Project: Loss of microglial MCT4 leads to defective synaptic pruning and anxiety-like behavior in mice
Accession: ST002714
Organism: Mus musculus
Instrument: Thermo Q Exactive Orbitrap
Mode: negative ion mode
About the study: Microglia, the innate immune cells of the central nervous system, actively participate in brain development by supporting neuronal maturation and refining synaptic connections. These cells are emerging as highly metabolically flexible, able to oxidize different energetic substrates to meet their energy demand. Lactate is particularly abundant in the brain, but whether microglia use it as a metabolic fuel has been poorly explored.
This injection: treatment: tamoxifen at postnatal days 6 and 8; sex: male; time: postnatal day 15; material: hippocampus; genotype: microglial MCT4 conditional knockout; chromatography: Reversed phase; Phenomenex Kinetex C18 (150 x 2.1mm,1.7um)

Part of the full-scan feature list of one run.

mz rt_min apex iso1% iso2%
189.041 2.19 1.1e4 - -
190.036 2.19 1.1e4 - -
85.003 2.19 1.1e4 - -
105.008 2.19 1.0e4 - -
164.045 2.19 9.9e3 - -
94.039 2.19 9.9e3 - -
123.006 2.19 9.6e3 - -
114.008 2.19 9.6e3 - -
109.014 2.19 9.1e3 - -
100.014 2.19 8.9e3 - -
190.072 2.19 8.7e3 - -
140.009 2.19 8.5e3 - -
72.992 2.19 8.3e3 - -
105.032 2.19 8.0e3 - -
160.038 2.19 8.0e3 - -
152.045 2.19 7.9e3 - -
221.058 2.19 7.1e3 - -
77.013 2.19 6.9e3 - -
169.038 2.19 6.7e3 - -
112.998 2.19 6.5e3 - -
100.002 2.19 6.4e3 - -
197.046 2.19 6.2e3 - -
127.013 2.19 6.0e3 - -
115.029 2.19 5.5e3 - -
167.020 2.19 5.3e3 - -
237.052 2.19 5.3e3 - -
176.020 2.19 5.1e3 - -
201.041 2.19 5.1e3 - -
779.516 2.19 6.6e3 - -
362.283 2.19 5.1e3 - -
786.507 2.20 1.0e4 - -
214.073 2.20 1.0e4 - -
199.073 2.20 7.9e3 - -
211.037 2.21 5.0e3 - -
223.037 2.21 4.1e3 - -
185.154 2.22 2.8e4 - -
297.243 2.24 1.7e4 - -
149.009 2.24 1.4e4 - -
125.023 2.24 4.3e3 - -
165.040 2.25 8.3e4 - -
407.265 2.25 7.8e4 29 -
341.174 2.25 4.6e4 17 34
403.288 2.25 3.9e4 29 -
121.028 2.25 2.1e4 - -
405.304 2.25 1.7e4 - -
180.032 2.25 9.4e3 - -
451.291 2.25 8.4e3 - -
455.276 2.25 7.1e3 - -
191.093 2.25 5.8e3 - -
701.540 2.25 5.7e3 - -
883.533 2.25 9.4e4 51 17
857.518 2.25 2.7e4 50 17
379.243 2.25 5.9e3 - -
389.253 2.25 5.5e3 - -
393.286 2.25 4.6e3 - -
447.236 2.25 4.1e3 - -
173.082 2.26 2.0e4 - -
205.072 2.26 1.1e4 - -
187.073 2.26 6.1e3 - -
174.066 2.26 5.9e3 - -
243.099 2.26 4.4e3 - -
92.032 2.26 4.2e3 - -
219.087 2.26 3.4e3 - -
171.066 2.27 4.3e4 - -
103.016 2.27 2.4e4 - -
128.011 2.27 1.4e4 - -
169.014 2.27 7.1e3 - -
128.024 2.27 5.5e3 - -
170.010 2.27 4.5e3 - -
119.043 2.27 4.0e3 - -
226.084 2.27 3.7e3 - -
133.027 2.28 5.1e3 - -
193.072 2.28 4.7e3 - -
295.228 2.29 7.2e3 - -
330.291 2.29 3.8e3 - -
139.014 2.29 3.5e3 - -
121.028 2.30 2.5e4 - -
121.050 2.30 7.5e4 - -
163.061 2.30 3.2e4 - -
150.066 2.30 2.5e4 - -
198.078 2.30 2.5e4 - -
146.071 2.30 2.5e4 - -
213.089 2.30 2.1e4 - -
161.082 2.30 1.9e4 - -
225.089 2.30 1.7e4 - -
174.077 2.30 1.6e4 - -
210.078 2.30 1.4e4 - -
156.055 2.30 1.4e4 - -
200.093 2.30 1.4e4 - -
363.184 2.30 1.4e4 - -
227.104 2.30 1.2e4 - -
212.093 2.30 1.2e4 - -
189.077 2.30 1.2e4 - -
237.089 2.30 9.4e3 - -
239.105 2.30 9.3e3 - -
162.077 2.30 9.0e3 - -
201.089 2.30 8.7e3 - -
521.390 2.30 7.8e3 - -
481.301 2.30 7.8e3 - -
252.100 2.30 7.6e3 - -
